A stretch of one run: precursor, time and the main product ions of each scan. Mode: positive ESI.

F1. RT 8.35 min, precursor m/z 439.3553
107.0837 (38), 131.0818 (36), 147.1174 (30), 155.1383 (35), 161.1247 (26), 165.1275 (21), 165.9706 (18), 177.9302 (5), 183.1472 (23), 185.1357 (15), 190.1723 (24), 208.1335 (56), 229.1887 (23), 231.7342 (12), 233.1813 (34), 245.1552 (29), 249.1775 (27), 251.1970 (30), 265.1205 (20), 271.2395 (28), 278.2400 (17), 325.2586 (26), 343.0694 (23), 343.2566 (19), 347.2734 (15), 370.2919 (18), 383.3488 (27), 405.3378 (22), 421.3523 (18), 423.3413 (16), 436.8518 (14), 437.2136 (22), 437.3686 (18), 439.3511 (100)

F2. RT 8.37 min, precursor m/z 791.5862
123.0842 (22), 141.0829 (26), 155.0181 (18), 187.1117 (29), 197.0634 (27), 199.1313 (40), 213.2055 (23), 219.0670 (25), 229.1520 (24), 293.1756 (30), 312.2108 (24), 316.1662 (19), 333.1989 (22), 353.1564 (23), 411.2518 (19), 415.2727 (26), 423.4151 (29), 445.3202 (18), 477.3228 (25), 480.2734 (27), 521.3248 (34), 535.3283 (22), 557.4677 (25), 573.3730 (26), 588.4814 (28), 597.2198 (23), 608.3235 (20), 653.4944 (19), 673.3890 (22), 691.5188 (28), 705.4930 (24), 776.4003 (21), 787.5671 (22), 788.5748 (21), 789.5008 (44), 789.6033 (100)

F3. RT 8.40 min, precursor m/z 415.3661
101.0603 (15), 111.1241 (15), 119.0890 (5), 147.1183 (10), 161.0976 (13), 163.1105 (15), 169.0942 (8), 175.1155 (9), 177.0913 (7), 185.1347 (10), 211.1320 (6), 215.1372 (6), 229.1594 (11), 262.2681 (8), 271.1659 (7), 275.1974 (7), 317.2777 (12), 340.0662 (11), 380.3378 (8), 396.3165 (8), 397.3484 (9), 413.2834 (9), 413.3469 (7), 415.3687 (100)

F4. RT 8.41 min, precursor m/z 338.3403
81.0742 (26), 97.0951 (33), 97.1046 (31), 98.1098 (26), 109.0681 (25), 109.1024 (46), 111.0713 (39), 111.1032 (32), 111.1273 (49), 121.1004 (37), 123.1204 (94), 126.0275 (28), 135.1229 (42), 139.1165 (24), 157.1309 (24), 170.1519 (53), 170.1714 (26), 177.1304 (27), 181.1653 (32), 205.1843 (30), 209.0952 (40), 215.2072 (25), 223.2221 (25), 247.2275 (28), 254.2522 (51), 255.0710 (28), 265.0871 (41), 296.2977 (27), 303.3033 (65), 304.2626 (38), 319.3265 (24), 320.3238 (24), 321.2799 (49), 321.3329 (100), 322.2885 (28), 322.3352 (43)

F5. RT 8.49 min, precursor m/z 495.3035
96.9310 (2), 123.1258 (2), 127.1075 (2), 149.0620 (2), 151.1033 (2), 162.1297 (3), 163.0069 (2), 165.0840 (2), 181.0665 (2), 181.0816 (2), 190.0932 (2), 193.0679 (2), 199.0948 (3), 202.0997 (2), 207.1429 (2), 209.1440 (2), 219.1119 (2), 226.2236 (2), 228.2512 (1), 237.1386 (2), 249.1358 (3), 249.1598 (2), 263.1897 (3), 269.2443 (4), 269.2704 (3), 270.2519 (4), 291.8018 (2), 293.1963 (2), 328.3035 (1), 339.2666 (2), 355.2889 (2), 492.3567 (5), 493.2019 (2), 493.2563 (3), 493.3967 (3), 495.2983 (100)

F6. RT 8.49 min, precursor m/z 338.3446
97.0056 (29), 121.0957 (98), 139.1465 (60), 149.1259 (34), 155.1966 (21), 170.1565 (100), 184.2169 (90), 197.1181 (37), 198.1804 (29), 233.1430 (79), 254.2850 (31), 261.1265 (76), 261.1862 (44), 268.2519 (45), 268.2685 (68), 280.1473 (57), 283.2438 (14), 291.1588 (47), 304.3204 (34), 309.8805 (28), 319.2197 (59), 319.2738 (55), 321.3098 (46), 321.3848 (23), 336.2524 (62)

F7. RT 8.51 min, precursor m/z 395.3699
81.0727 (13), 97.1018 (9), 111.0464 (10), 117.0750 (10), 121.1051 (14), 131.0667 (9), 133.1094 (12), 135.1264 (9), 145.1046 (12), 147.1165 (12), 159.1125 (10), 163.1527 (15), 165.0378 (8), 166.1719 (12), 171.1221 (10), 173.1273 (9), 174.1295 (13), 207.2130 (22), 221.2234 (14), 227.1710 (8), 235.2405 (15), 240.1083 (9), 257.2407 (9), 275.2804 (17), 287.2684 (10), 289.2931 (16), 291.1927 (13), 293.1864 (14), 338.3416 (13), 339.3010 (9), 347.2995 (8), 348.3518 (9), 354.3506 (9), 393.2279 (12), 393.2885 (13), 395.3708 (100)

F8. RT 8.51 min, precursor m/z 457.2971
110.1151 (8), 115.0652 (8), 123.1196 (6), 165.1314 (5), 171.1037 (5), 183.1382 (8), 203.1918 (6), 209.0692 (4), 229.1688 (7), 233.1076 (4), 239.2227 (5), 251.1597 (4), 253.1049 (6), 255.2374 (5), 265.1137 (4), 267.2707 (12), 267.2956 (5), 269.1566 (11), 275.2658 (4), 279.0935 (5), 317.2728 (6), 326.2450 (6), 329.1224 (7), 386.2994 (9), 405.2442 (6), 414.2630 (4), 417.2882 (5), 418.3516 (5), 423.2504 (6), 439.3701 (5), 441.2149 (4), 441.2799 (5), 455.1724 (6), 455.3271 (9), 455.3701 (11), 457.2933 (100)

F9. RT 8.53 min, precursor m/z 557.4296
87.0500 (4), 104.1093 (5), 151.1140 (3), 157.1186 (3), 177.1546 (2), 193.1207 (5), 228.1759 (4), 235.1388 (2), 238.2240 (3), 257.2235 (3), 267.1730 (4), 271.1362 (2), 277.2222 (3), 281.0922 (2), 282.1462 (2), 299.2101 (3), 301.1639 (2), 329.2186 (2), 337.1079 (2), 341.1738 (3), 365.2767 (3), 373.2359 (3), 385.2306 (3), 401.3376 (3), 420.3754 (3), 440.2391 (2), 461.3114 (3), 484.2950 (2), 493.3845 (2), 497.4378 (2), 502.3115 (3), 538.5017 (3), 554.3710 (3), 555.2734 (2), 555.4090 (10), 557.4360 (100)

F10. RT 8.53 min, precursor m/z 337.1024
95.0796 (19), 149.1256 (10), 159.1118 (15), 189.1799 (9), 198.1811 (7), 203.1156 (12), 240.2266 (8), 282.2889 (11), 290.1649 (13), 321.2766 (16), 321.3102 (16), 335.1851 (18), 335.2219 (10), 337.0990 (100)

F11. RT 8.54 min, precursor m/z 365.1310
99.0563 (67), 115.0778 (79), 128.0753 (67), 159.1194 (51), 163.0692 (100), 169.0026 (49), 216.0747 (79), 237.1127 (63), 249.1125 (70), 269.2373 (45), 346.3318 (99), 363.1742 (49), 363.2074 (81), 363.2856 (31)

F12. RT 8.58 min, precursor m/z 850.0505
101.0671 (6), 133.0815 (7), 175.9943 (6), 203.9565 (6), 227.9243 (18), 229.1978 (5), 236.0038 (7), 236.9644 (6), 237.9365 (7), 246.9185 (12), 248.9267 (8), 261.9691 (5), 294.2458 (5), 299.9301 (13), 325.2659 (5), 350.1840 (5), 375.2040 (6), 383.2025 (6), 384.3190 (6), 405.2992 (6), 451.9448 (7), 471.9717 (6), 543.9659 (12), 544.9517 (13), 563.9667 (13), 565.9548 (6), 583.9601 (6), 655.9819 (6), 675.9824 (19), 676.9985 (7), 808.0008 (100), 809.0047 (17), 834.5985 (5), 847.5936 (15), 848.5475 (11), 850.0496 (49)

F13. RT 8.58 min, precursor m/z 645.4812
173.0393 (10), 195.0060 (11), 199.1314 (10), 209.0800 (8), 213.2271 (13), 223.0986 (8), 224.1251 (9), 225.1604 (9), 229.1600 (9), 233.0830 (8), 285.2763 (9), 293.1495 (10), 305.1834 (9), 317.1687 (12), 317.2065 (8), 323.2657 (10), 329.1548 (10), 330.1627 (9), 335.2242 (16), 339.2624 (10), 339.2865 (9), 371.1710 (9), 375.2350 (12), 379.2086 (9), 400.1855 (13), 413.3703 (9), 436.3306 (9), 439.3058 (8), 506.3659 (8), 561.4474 (8), 626.3718 (8), 627.4750 (13), 628.5854 (10), 642.3025 (9), 643.4647 (12), 645.4793 (100)

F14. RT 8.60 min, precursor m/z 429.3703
95.0834 (48), 97.0585 (23), 108.0953 (32), 109.0974 (32), 121.0903 (54), 123.1068 (28), 135.0808 (24), 139.1473 (23), 147.1193 (28), 163.1080 (27), 165.1696 (29), 175.1151 (62), 175.1455 (29), 181.0797 (28), 183.1088 (27), 199.1003 (31), 200.1555 (35), 203.1576 (39), 206.1793 (36), 215.1569 (26), 226.1587 (26), 229.1592 (34), 240.1819 (29), 247.2601 (23), 254.2032 (42), 285.2419 (23), 293.2982 (24), 299.2415 (31), 324.3199 (25), 351.2807 (25), 369.3179 (28), 394.3684 (33), 411.3472 (97), 412.3664 (39), 427.2155 (54), 427.2932 (100)

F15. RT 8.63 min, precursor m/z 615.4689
87.0425 (22), 93.0663 (22), 95.0874 (26), 109.0994 (26), 111.0840 (22), 126.1044 (34), 158.1007 (28), 191.1305 (20), 203.1513 (23), 221.1972 (19), 223.0564 (30), 233.1702 (18), 255.1382 (28), 259.2104 (50), 269.1964 (25), 273.2009 (22), 274.1956 (29), 287.2014 (74), 288.2059 (37), 292.1815 (20), 293.1389 (19), 299.1998 (33), 301.2162 (24), 311.2143 (24), 311.2598 (21), 312.2631 (33), 327.1510 (25), 339.1443 (25), 361.1838 (22), 361.2263 (20), 411.3711 (26), 597.4561 (100), 598.4550 (26), 599.4872 (26), 612.4368 (39), 613.4082 (28)

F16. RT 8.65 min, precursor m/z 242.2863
205.2018 (11), 223.1626 (2), 224.1326 (9), 242.2885 (100)

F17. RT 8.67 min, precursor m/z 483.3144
137.0642 (25), 153.0688 (23), 177.8932 (12), 181.1271 (44), 186.0811 (37), 187.0874 (34), 193.0838 (37), 199.1267 (36), 201.8631 (26), 229.1554 (26), 231.1501 (29), 239.1826 (30), 251.1172 (27), 251.1554 (28), 253.1245 (25), 271.1583 (20), 295.1893 (30), 309.2667 (23), 310.3026 (25), 311.2576 (33), 313.2156 (35), 326.8015 (33), 327.2882 (32), 335.1794 (41), 361.2518 (28), 366.1636 (30), 417.9652 (11), 426.3744 (28), 438.4189 (21), 441.2255 (20), 441.3006 (24), 465.3617 (23), 481.2538 (44), 481.3187 (30), 481.3573 (100), 481.4051 (26)

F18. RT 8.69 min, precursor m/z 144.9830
103.9520 (7), 121.9650 (90), 122.9686 (3), 123.9577 (5), 131.9614 (13), 144.9804 (100)

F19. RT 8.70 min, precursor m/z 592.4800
85.0985 (66), 97.1038 (41), 113.0901 (36), 117.0858 (29), 119.0824 (31), 153.0955 (31), 157.1173 (31), 169.1961 (32), 175.1261 (90), 177.1348 (44), 205.1512 (41), 225.1276 (31), 227.2263 (42), 228.2377 (28), 241.2378 (30), 243.1722 (33), 269.2439 (37), 279.1102 (30), 285.2862 (85), 291.2097 (29), 294.0710 (35), 308.2822 (55), 309.2130 (33), 309.3399 (45), 310.3105 (100), 311.3219 (53), 312.3200 (30), 321.2285 (42), 327.3383 (35), 329.1637 (34), 338.1840 (33), 387.3121 (29), 397.2952 (44), 401.3339 (39), 589.4741 (44), 590.2639 (42)

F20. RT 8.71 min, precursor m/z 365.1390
85.0676 (11), 95.0851 (9), 117.9637 (8), 118.0839 (4), 123.1227 (7), 125.0130 (7), 125.1366 (9), 149.0250 (13), 166.0968 (11), 209.0810 (10), 231.0632 (5), 251.1311 (6), 321.1680 (10), 324.2923 (3), 334.2879 (7), 348.3026 (8), 363.1283 (9), 363.1702 (10), 363.2251 (13), 365.1405 (100)

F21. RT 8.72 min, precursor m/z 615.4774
133.0978 (3), 157.1264 (4), 161.0462 (2), 173.0774 (3), 179.1393 (3), 197.2213 (3), 203.1835 (3), 209.1438 (2), 235.1084 (2), 241.2133 (2), 261.1526 (3), 271.1666 (5), 275.1997 (2), 294.2219 (2), 299.2071 (2), 299.2569 (2), 311.2888 (2), 317.2026 (3), 328.2867 (3), 335.2246 (2), 347.2935 (2), 363.2733 (2), 371.2210 (3), 411.3635 (8), 412.3591 (9), 458.7446 (4), 475.3186 (2), 480.3737 (2), 497.3941 (2), 501.3860 (2), 593.3759 (3), 597.4530 (6), 599.4479 (2), 613.4336 (5), 613.4615 (4), 615.4757 (100)

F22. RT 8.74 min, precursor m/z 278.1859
163.0707 (39), 169.0854 (47), 195.0956 (51), 199.1500 (42), 233.1340 (100), 243.2186 (46), 249.2072 (45), 259.1342 (63)

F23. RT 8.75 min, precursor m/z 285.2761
97.0959 (20), 109.0716 (9), 121.0980 (15), 123.0784 (10), 125.1284 (12), 171.0987 (11), 211.0939 (9), 219.2078 (14), 221.1906 (6), 225.1020 (9), 225.1276 (11), 238.2265 (14), 240.2300 (16), 244.0034 (9), 244.1556 (10), 257.2510 (100), 275.2650 (13), 283.2599 (9)

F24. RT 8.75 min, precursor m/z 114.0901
114.0657 (15), 114.0899 (100), 114.1212 (19)

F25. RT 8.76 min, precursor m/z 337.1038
139.1111 (5), 151.0957 (9), 159.0938 (6), 161.1311 (5), 165.0830 (9), 170.0522 (7), 170.1617 (4), 174.2167 (2), 176.0693 (8), 180.1307 (5), 189.1744 (8), 191.0776 (8), 191.1600 (12), 197.1546 (4), 205.1159 (7), 225.1663 (10), 251.1616 (8), 303.3120 (4), 321.2823 (3), 335.1906 (11), 335.2229 (12), 337.1076 (100)

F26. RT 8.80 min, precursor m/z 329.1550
159.0083 (17), 187.1088 (12), 220.1968 (20), 223.1282 (13), 236.1712 (16), 257.2417 (20), 263.1208 (14), 270.2068 (26), 281.2671 (4), 286.2957 (11), 299.2508 (3), 309.1967 (14), 311.1694 (16), 327.2302 (31), 329.1523 (100)

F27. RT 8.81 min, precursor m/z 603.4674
137.0697 (11), 139.0786 (11), 153.0861 (14), 157.1221 (13), 227.1781 (16), 228.1594 (11), 233.1920 (19), 255.2302 (15), 257.1899 (11), 273.1848 (96), 274.1941 (20), 311.3110 (15), 313.2796 (100), 314.2747 (16), 317.1659 (15), 319.1989 (12), 321.1600 (11), 327.2909 (15), 329.1555 (16), 347.2271 (27), 348.2465 (12), 377.2512 (11), 399.2732 (14), 402.2787 (12), 583.3423 (12), 583.3867 (12), 585.4481 (52), 586.4664 (28), 587.4576 (21), 589.5232 (11), 600.4396 (26), 601.2399 (12), 601.3157 (13), 601.4351 (29), 601.4778 (25), 601.5233 (18)

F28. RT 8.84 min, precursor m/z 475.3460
96.0889 (9), 105.0322 (14), 111.1165 (14), 125.0811 (15), 143.1492 (17), 144.0948 (17), 149.0575 (92), 150.0688 (13), 163.0784 (47), 164.0629 (12), 164.0820 (15), 171.0067 (10), 180.9742 (13), 183.0876 (9), 211.0989 (12), 217.2031 (15), 249.1139 (12), 251.0473 (8), 295.2605 (14), 296.2727 (11), 309.2758 (100), 310.2818 (55), 321.2410 (12), 325.1956 (10), 327.0810 (12), 337.3079 (10), 357.2224 (8), 379.3130 (14), 381.2204 (12), 391.3266 (12), 419.2284 (10), 433.2168 (12), 456.4072 (12), 472.3538 (9), 473.2768 (15), 473.3607 (32)

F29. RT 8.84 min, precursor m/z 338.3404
109.0967 (80), 111.0734 (56), 111.1131 (82), 115.1129 (89), 125.0544 (60), 137.0868 (40), 139.1084 (90), 179.0639 (70), 185.1268 (43), 197.1217 (100), 237.2254 (60), 254.2420 (91), 321.2512 (48), 321.3120 (77), 336.1793 (33), 336.2084 (49), 336.2876 (35)

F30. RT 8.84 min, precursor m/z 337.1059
95.0467 (7), 109.0625 (8), 114.0855 (3), 157.0925 (3), 163.1431 (4), 168.1797 (8), 182.0794 (5), 187.1497 (5), 205.1223 (5), 221.1490 (4), 233.1215 (5), 237.1119 (5), 247.1411 (6), 251.1205 (2), 275.1951 (6), 278.1420 (6), 296.3333 (4), 298.1520 (5), 303.1714 (6), 306.2918 (7), 321.3194 (9), 335.1463 (10), 335.1908 (5), 335.2140 (8), 335.2354 (6), 335.2904 (4), 337.1037 (100)

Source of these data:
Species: Homo sapiens
MS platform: maXis
Preparation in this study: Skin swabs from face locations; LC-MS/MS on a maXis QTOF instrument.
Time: end of washout, week 4
Material: facial skin swab
Treatment: no cleanser (washout, water only)
Dataset: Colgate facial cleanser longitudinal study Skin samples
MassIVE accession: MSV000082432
